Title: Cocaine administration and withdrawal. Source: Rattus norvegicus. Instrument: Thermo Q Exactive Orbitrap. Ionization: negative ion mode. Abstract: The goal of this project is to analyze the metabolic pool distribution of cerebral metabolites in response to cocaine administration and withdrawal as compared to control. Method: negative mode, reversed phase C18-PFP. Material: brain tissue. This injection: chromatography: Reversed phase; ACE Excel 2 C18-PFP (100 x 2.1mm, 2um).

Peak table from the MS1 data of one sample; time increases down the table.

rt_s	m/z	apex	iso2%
316	834.6	8.1e3	-
316	839.3	8.1e3	-
316	534.5	8.0e3	-
316	692.8	7.7e3	-
316	607.4	7.5e3	-
316	751.5	7.4e3	-
316	946.3	7.2e3	-
316	528.5	6.9e3	-
316	309.2	2.6e4	-
316	383.2	2.1e4	-
316	699.5	1.5e4	-
316	904.2	1.4e4	-
316	527.1	1.2e4	-
316	648.6	1.1e4	-
316	664.1	9.1e3	-
316	768.4	9.1e3	-
316	629.3	8.9e3	-
316	902.7	8.7e3	-
316	977.5	8.5e3	-
316	500.6	8.4e3	-
316	512.3	8.3e3	-
316	745.2	7.8e3	-
317	814.2	2.3e4	-
317	372.9	2.1e4	-
317	502.7	1.7e4	-
317	280.3	1.6e4	-
317	828.4	1.3e4	-
317	324.3	1.1e4	-
317	369.3	9.4e3	-
317	750.3	9.1e3	-
317	475.5	8.5e3	-
317	999.3	8.3e3	-
317	897.5	8.0e3	-
317	978.8	7.1e3	-
317	161.0	7.0e3	-
317	349.2	6.8e3	-
317	841.2	6.7e3	-
317	727.3	6.1e3	-
317	408.3	5.6e3	-
317	542.3	3.3e4	-
317	282.3	2.6e4	-
317	395.2	2.6e4	-
317	269.3	2.2e4	-
317	645.4	2.0e4	-
317	929.3	2.0e4	-
317	648.9	2.0e4	-
317	662.3	1.5e4	-
317	832.4	1.5e4	-
317	478.4	1.5e4	-
317	945.2	1.2e4	-
317	394.2	1.2e4	-
317	489.4	1.1e4	-
317	667.4	1.1e4	-
317	938.7	9.7e3	-
317	702.5	9.5e3	-
317	242.3	9.2e3	-
317	576.5	7.6e3	-
317	766.7	6.5e3	-
317	85.0	5.9e3	-
317	883.2	5.8e3	-
317	518.3	3.8e4	-
317	639.3	3.0e4	-
317	682.8	3.0e4	-
317	675.1	2.2e4	-
317	866.1	1.7e4	-
317	478.7	1.6e4	-
317	490.7	1.6e4	-
317	292.3	1.6e4	-
317	951.4	1.5e4	-
317	642.6	1.4e4	-
317	953.6	1.1e4	-
317	746.9	6.1e3	-
317	586.5	5.9e3	-
317	597.3	5.7e3	-
318	421.3	3.1e4	-
318	905.6	2.6e4	-
318	470.2	2.5e4	-
318	722.6	2.5e4	-
318	904.6	2.5e4	-
318	763.9	2.1e4	-
318	355.2	1.4e4	-
318	701.8	9.6e3	-
318	673.3	8.1e3	-
318	450.4	5.7e3	-
318	353.3	3.5e4	-
318	615.2	3.3e4	-
318	905.3	2.4e4	-
318	637.2	2.4e4	-
318	674.4	1.8e4	-
318	831.4	1.6e4	-
318	759.6	1.1e4	-
318	719.7	1.1e4	-
318	737.2	1.1e4	-
318	235.1	9.5e3	-
318	380.3	8.8e3	-
318	651.0	8.7e3	-
318	219.2	8.1e3	-
319	184.1	2.7e4	-
319	323.2	2.5e4	-
319	343.2	1.9e4	-
319	171.2	1.8e4	-
319	483.2	1.6e4	-
319	689.7	1.5e4	-
319	864.3	1.3e4	-
319	113.0	1.2e4	-
319	780.5	1.2e4	-
319	823.1	1.1e4	-
319	411.5	9.2e3	-
319	599.2	3.6e4	-
319	347.2	3.3e4	-
319	950.5	3.3e4	-
319	273.0	3.3e4	-
319	805.9	2.8e4	-
319	289.3	2.8e4	-
319	439.3	2.8e4	-
319	257.4	2.5e4	-
319	415.1	1.8e4	-
319	449.4	1.6e4	-
319	427.3	1.5e4	-
319	101.1	1.3e4	-
319	392.3	1.1e4	-
319	561.6	7.3e3	-
319	895.5	6.3e3	-
319	385.3	3.6e4	-
319	655.4	3.3e4	-
319	916.3	3.3e4	-
319	386.2	3.0e4	-
319	675.7	2.5e4	-
319	681.5	2.4e4	-
319	874.4	2.2e4	-
319	708.7	2.0e4	-
319	643.2	1.8e4	-
319	637.8	1.6e4	-
319	581.2	1.6e4	-
319	914.7	1.5e4	-
319	487.4	1.4e4	-
319	891.5	1.2e4	-
319	248.4	9.6e3	-
319	809.0	9.2e3	-
319	825.2	8.2e3	-
320	684.3	3.1e4	-
320	715.4	2.9e4	-
320	598.4	2.5e4	-
320	677.8	2.0e4	-
320	199.2	1.8e4	-
320	789.4	1.7e4	-
320	776.7	1.2e4	-
320	654.1	3.0e4	-
320	724.4	2.5e4	-
320	728.2	2.4e4	-
320	941.2	2.1e4	-
320	863.8	2.0e4	-
320	497.3	1.9e4	-
320	830.0	1.9e4	-
320	680.8	1.8e4	-
320	754.4	1.7e4	-
320	967.3	1.6e4	-
320	941.8	1.4e4	-
320	339.9	1.4e4	-
320	988.5	1.3e4	-
321	351.2	3.8e4	-
321	375.3	2.6e4	-
321	872.8	2.5e4	-
321	869.3	2.4e4	-
321	670.9	2.4e4	-
321	121.1	2.3e4	-
321	714.5	1.6e4	-
321	893.7	1.5e4	-
321	803.7	1.3e4	-
321	458.4	9.4e3	-
321	500.3	9.4e3	-
321	700.8	3.8e4	-
321	698.2	3.7e4	-
321	718.5	3.5e4	-
321	410.3	3.3e4	-
321	573.4	3.1e4	-
321	832.6	3.0e4	-
321	656.9	3.0e4	-
321	868.4	2.7e4	-
321	931.4	2.5e4	-
321	862.0	2.2e4	-
321	391.3	2.2e4	-
321	642.2	2.1e4	-
321	929.8	2.0e4	-
321	447.4	2.0e4	-
321	717.5	1.9e4	-
321	867.0	1.2e4	-
321	945.0	3.7e4	-
321	307.3	3.7e4	-
321	699.4	3.6e4	-
321	638.6	3.3e4	-
321	922.1	2.7e4	-
321	875.4	2.0e4	-
321	398.2	1.9e4	-
321	287.1	1.7e4	-
321	429.3	1.4e4	-
321	937.4	1.3e4	-
322	559.5	2.9e4	-
322	271.4	1.9e4	-
322	656.2	2.3e4	-
322	655.4	2.0e4	-
322	677.2	1.7e4	-
322	902.9	1.5e4	-
322	388.3	3.5e4	-
322	499.1	3.2e4	-
322	334.4	2.9e4	-
322	831.8	2.8e4	-
322	917.4	2.1e4	-
322	969.3	1.9e4	-
322	625.3	1.9e4	-
322	395.2	1.5e4	-
322	956.3	1.5e4	-
323	348.3	3.2e4	-
323	902.3	3.0e4	-
323	363.0	2.9e4	-
323	511.3	2.4e4	-
323	991.6	2.3e4	-
323	484.3	2.2e4	-
323	604.5	2.2e4	-
323	923.0	2.1e4	-
323	545.1	2.1e4	-
323	828.0	1.9e4	-
323	184.1	1.7e4	-
323	371.2	1.3e4	-
323	101.1	9.9e3	-
323	667.7	9.7e3	-
323	920.5	3.7e4	-
323	292.4	3.4e4	-
323	725.5	3.2e4	-
323	742.6	3.2e4	-
323	689.3	3.1e4	-
323	888.2	2.4e4	-
323	401.1	2.2e4	-
323	922.6	1.9e4	-
323	870.8	1.9e4	-
323	356.0	1.8e4	-
323	895.7	1.8e4	-
323	457.4	1.6e4	-
323	957.5	1.5e4	-
323	171.2	1.4e4	-
323	901.2	1.3e4	-
323	774.5	1.0e4	-
323	812.6	8.3e3	-
324	905.2	3.3e4	-
324	460.3	2.3e4	-
324	713.2	2.1e4	-
324	647.4	1.8e4	-
324	746.5	1.7e4	-
324	309.2	1.6e4	-
324	453.5	1.2e4	-
324	627.1	1.1e4	-
324	203.4	1.1e4	-
324	735.4	3.6e4	-
324	403.4	2.6e4	-
324	890.8	2.4e4	-
324	720.6	2.1e4	-
324	712.6	1.5e4	-
324	894.8	1.3e4	-
324	385.5	1.3e4	-
324	370.7	1.2e4	-
324	321.3	1.1e4	-
324	963.6	1.1e4	-
324	756.4	2.7e4	-
324	924.4	2.0e4	-
324	848.9	1.8e4	-
324	764.8	1.7e4	-
324	487.3	1.3e4	-
324	472.2	1.2e4	-
324	552.5	1.1e4	-
325	229.3	2.4e4	-
325	734.3	2.3e4	-
325	815.3	2.0e4	-
325	933.3	9.3e3	-
325	787.3	2.8e4	-
325	580.1	2.6e4	-
325	739.5	1.4e4	-
325	859.6	1.4e4	-
326	390.2	3.3e4	-
326	672.3	3.2e4	-
326	187.1	2.0e4	-
326	425.4	8.9e3	-
326	943.8	3.7e4	-
326	479.4	2.4e4	-
326	747.6	2.2e4	-
326	159.1	1.8e4	-
326	459.5	1.6e4	-
326	697.3	1.2e4	-
326	410.5	1.2e4	-
326	704.4	8.7e3	-
326	664.1	3.5e4	-
326	850.0	1.9e4	-
326	771.4	1.8e4	-
326	793.5	1.7e4	-
326	411.2	1.4e4	-
326	289.1	6.6e3	-
327	770.9	3.6e4	-
327	654.4	3.4e4	-
327	878.7	2.5e4	-
327	423.0	2.0e4	-
327	213.3	1.7e4	-
328	972.5	3.8e4	-
328	393.8	3.2e4	-
328	312.3	3.0e4	-
328	447.5	2.6e4	-
328	685.9	3.4e4	-
328	340.1	3.3e4	-
328	922.1	3.2e4	-
328	570.1	3.1e4	-
328	920.9	3.1e4	-
328	524.8	2.6e4	-
328	628.2	2.5e4	-
328	776.8	2.3e4	-
328	650.9	2.3e4	-
328	637.9	3.0e4	-
328	478.5	2.7e4	-
328	838.9	1.8e4	-
329	443.4	1.9e4	-
329	981.3	1.4e4	-
329	314.0	3.3e4	-
329	667.4	2.8e4	-
329	260.3	5.5e3	-
330	427.1	3.5e4	-
330	888.2	2.8e4	-
330	315.0	2.4e4	-
330	600.7	2.2e4	-
330	512.4	1.7e4	-
330	223.2	1.4e4	-
330	987.7	1.1e4	-
330	813.1	8.4e3	-
330	860.8	6.4e3	-
330	682.7	2.8e4	-
330	301.3	2.7e4	-
330	891.2	2.4e4	-
330	634.5	1.6e4	-
330	654.5	1.5e4	-
330	955.9	1.4e4	-
330	725.5	1.3e4	-
330	735.5	1.3e4	-
330	756.6	1.1e4	-
330	893.6	1.1e4	-
330	821.9	8.4e3	-
331	751.3	3.1e4	-
331	556.1	3.0e4	-
331	723.4	2.4e4	-
331	772.1	1.8e4	-
331	291.2	1.4e4	-
331	508.3	1.3e4	-
331	917.3	1.2e4	-
331	356.0	1.1e4	-
331	631.3	1.1e4	-
331	885.6	1.1e4	-
331	745.6	1.1e4	-
331	617.3	1.0e4	-
331	950.7	9.0e3	-
331	524.3	7.5e3	-
331	599.4	7.2e3	-
331	664.9	2.0e4	-
331	853.8	1.7e4	-
331	927.4	1.7e4	-
331	865.5	1.5e4	-
331	933.1	1.3e4	-
331	928.7	1.3e4	-
331	620.7	1.3e4	-
331	802.2	1.2e4	-
331	519.5	1.1e4	-
331	728.5	1.0e4	-
331	286.4	1.0e4	-
331	576.9	9.9e3	-
331	405.5	9.1e3	-
331	471.4	8.7e3	-
331	736.9	7.9e3	-
331	173.0	7.8e3	-
331	625.6	7.7e3	-
331	511.2	6.9e3	-
331	669.5	6.7e3	-
331	145.0	5.6e3	-
331	770.7	3.8e4	-
331	339.3	3.1e4	-
331	636.2	2.6e4	-
331	538.7	2.3e4	-
331	767.5	1.4e4	-
331	221.1	1.4e4	-
331	916.6	1.1e4	-
331	912.1	1.0e4	-
331	892.6	1.0e4	-
331	566.7	9.9e3	-
331	594.3	7.7e3	-
331	165.0	7.2e3	-
331	826.4	6.9e3	-
331	958.3	6.8e3	-
331	435.3	6.7e3	-
331	712.8	6.7e3	-
332	354.8	3.2e4	-
332	699.6	2.3e4	-
332	383.2	1.6e4	-
332	940.3	1.4e4	-
332	898.4	1.3e4	-
332	949.2	1.1e4	-
332	828.5	9.2e3	-
332	945.9	8.9e3	-
